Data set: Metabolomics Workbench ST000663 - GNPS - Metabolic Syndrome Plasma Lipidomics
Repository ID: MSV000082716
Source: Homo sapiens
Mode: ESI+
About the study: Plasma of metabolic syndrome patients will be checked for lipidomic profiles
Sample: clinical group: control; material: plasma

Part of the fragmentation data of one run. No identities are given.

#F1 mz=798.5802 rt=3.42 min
113.133|4, 149.023|25, 167.034|7, 261.149|7, 279.160|7
391.285|100, 408.308|2, 408.329|3, 674.396|2, 754.300|1
755.339|1

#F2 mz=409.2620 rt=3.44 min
71.086|3, 113.137|6, 143.090|3, 149.024|100, 150.026|33
150.033|8, 167.032|19, 168.042|4, 271.950|9, 349.237|16
349.252|10, 367.255|45, 392.293|38, 409.261|35

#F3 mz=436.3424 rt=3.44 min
71.092|3, 149.025|100, 271.985|4, 279.155|13, 289.990|23
391.287|67, 419.316|5

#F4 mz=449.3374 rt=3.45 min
59.063|100, 152.914|2, 238.951|1, 243.016|6, 300.960|3
449.342|89

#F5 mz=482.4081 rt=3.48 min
89.060|6, 133.086|12, 177.113|5, 239.150|5, 281.052|3
283.174|35, 357.078|3, 419.342|5, 419.359|4, 419.378|3
429.370|11, 447.367|3, 465.379|11, 482.413|100

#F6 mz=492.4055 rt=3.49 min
60.084|3, 100.114|3, 102.128|100, 251.047|11, 307.111|14
363.175|30, 411.091|1, 415.094|2, 419.236|20, 419.272|3
475.297|30, 492.403|30

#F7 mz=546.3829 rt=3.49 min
120.087|4, 133.064|20, 177.090|93, 295.220|3, 398.159|4
403.236|4, 409.400|4, 511.394|3, 511.448|6, 529.358|14
529.379|6, 529.447|6, 529.472|3, 546.384|100

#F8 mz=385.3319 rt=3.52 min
59.064|7, 119.085|5, 125.075|3, 175.145|4, 273.106|12
368.362|30, 385.333|100

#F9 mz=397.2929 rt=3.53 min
88.116|3, 149.024|23, 150.029|30, 155.034|16, 173.044|40
216.951|4, 239.181|4, 256.968|15, 274.970|14, 337.236|8
341.237|23, 380.220|14, 397.296|100

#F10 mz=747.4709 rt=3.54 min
276.102|19, 294.110|5, 382.136|5, 400.147|7, 438.197|9
506.193|46, 544.240|8, 562.255|49, 600.313|9, 616.346|6
618.320|100, 674.385|42, 730.440|20, 747.470|50

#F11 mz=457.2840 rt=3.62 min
149.031|5, 173.042|13, 285.171|13, 292.931|6, 323.224|100
341.237|29, 397.261|10, 397.288|39, 457.287|92

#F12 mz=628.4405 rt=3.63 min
149.045|6, 223.065|31, 281.044|5, 285.008|7, 285.018|5
355.072|83, 371.102|83, 429.099|17, 435.383|100, 445.118|23
445.137|8, 478.273|4, 478.310|4, 628.433|24

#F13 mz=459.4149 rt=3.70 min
59.063|16, 69.047|11, 323.225|43, 324.233|25, 325.229|100
338.974|11, 341.240|19, 343.236|76, 371.185|20, 398.997|9
399.267|20, 417.291|12, 441.352|22, 442.284|33

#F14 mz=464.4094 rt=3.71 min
74.098|2, 119.084|3, 131.087|2, 165.092|21, 181.026|9
235.149|7, 237.163|17, 341.019|5, 382.301|4, 423.342|2
429.086|11, 429.375|11, 447.107|3, 447.287|100

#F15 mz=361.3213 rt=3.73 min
98.971|12, 105.034|17, 106.041|11, 163.074|29, 164.080|56
240.986|100, 258.997|66, 259.020|9, 301.145|14, 320.283|5
343.310|26

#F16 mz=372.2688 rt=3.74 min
119.085|36, 166.076|2, 220.125|23, 235.150|100, 235.181|1
247.052|6, 311.300|4, 327.204|8, 355.107|35, 355.197|5
372.270|80

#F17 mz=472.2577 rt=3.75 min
205.997|31, 338.204|100, 356.205|37, 398.230|18, 412.254|28
454.261|10, 455.272|10, 472.258|54

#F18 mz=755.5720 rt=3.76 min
323.227|23, 341.244|19, 365.141|18, 397.252|10, 397.293|68
415.265|10, 415.298|12, 489.312|6, 576.415|7, 597.253|6
663.523|20, 681.537|31, 695.547|14, 755.577|100

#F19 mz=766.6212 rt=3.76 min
113.132|3, 149.024|19, 167.035|8, 184.071|2, 261.150|3
279.159|10, 279.186|1, 359.320|2, 376.340|2, 391.286|100
408.311|3, 766.611|3

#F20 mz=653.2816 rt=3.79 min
237.174|2, 329.102|7, 385.171|1, 409.065|8, 465.217|3
524.205|2, 541.143|2, 541.164|17, 547.161|3, 597.209|15
597.229|12, 635.351|9, 636.318|9, 653.283|100

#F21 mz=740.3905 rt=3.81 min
88.113|23, 381.297|100, 381.337|6, 382.295|28, 413.261|5
413.288|6, 414.272|10, 522.264|3, 618.148|5, 678.413|6
680.227|6, 680.387|2, 699.278|6, 740.386|94

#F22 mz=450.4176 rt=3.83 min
59.063|59, 60.065|8, 71.087|3, 89.061|9, 133.087|6
151.096|20, 267.000|3, 341.055|11, 346.212|4, 347.315|100
415.269|6, 415.357|12, 433.388|35, 450.414|38

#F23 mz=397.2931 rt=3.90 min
149.019|12, 149.028|12, 150.022|6, 150.027|16, 155.033|32
171.119|13, 173.042|24, 274.976|26, 285.165|21, 285.173|14
292.962|6, 316.987|6, 380.216|29, 397.295|100

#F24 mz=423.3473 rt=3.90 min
71.090|23, 123.115|30, 149.020|87, 172.952|27, 214.952|40
232.997|100, 257.008|33, 257.044|16, 319.039|61, 319.049|49
351.320|51, 387.321|40, 405.333|41, 405.342|41

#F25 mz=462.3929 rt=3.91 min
165.092|15, 167.077|19, 175.114|11, 237.167|9, 341.022|11
399.371|14, 403.356|100, 427.300|11, 427.360|39, 429.092|26
444.382|50, 445.135|15, 445.372|57, 462.399|58

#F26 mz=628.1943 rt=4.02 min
207.033|6, 223.064|22, 267.000|16, 281.052|23, 285.009|5
297.083|8, 341.022|20, 355.071|96, 359.030|5, 371.101|100
429.089|19, 445.120|26, 611.173|4, 628.196|50

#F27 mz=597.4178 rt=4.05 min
219.171|4, 279.228|4, 317.179|14, 335.187|7, 433.311|4
477.338|4, 537.306|6, 543.472|9, 544.465|5, 544.498|6
561.508|5, 562.489|28, 580.499|7, 597.422|100

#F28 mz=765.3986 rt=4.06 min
238.025|2, 294.086|3, 322.118|2, 353.189|2, 378.182|4
478.236|2, 486.138|4, 542.205|27, 659.394|1, 662.325|1
748.374|100, 765.404|13

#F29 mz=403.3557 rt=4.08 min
57.072|6, 137.061|39, 176.902|44, 254.950|100, 280.928|14
386.349|16, 403.351|84

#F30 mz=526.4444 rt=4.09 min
88.113|45, 89.061|15, 133.084|8, 136.056|6, 327.202|40
413.267|4, 526.443|100
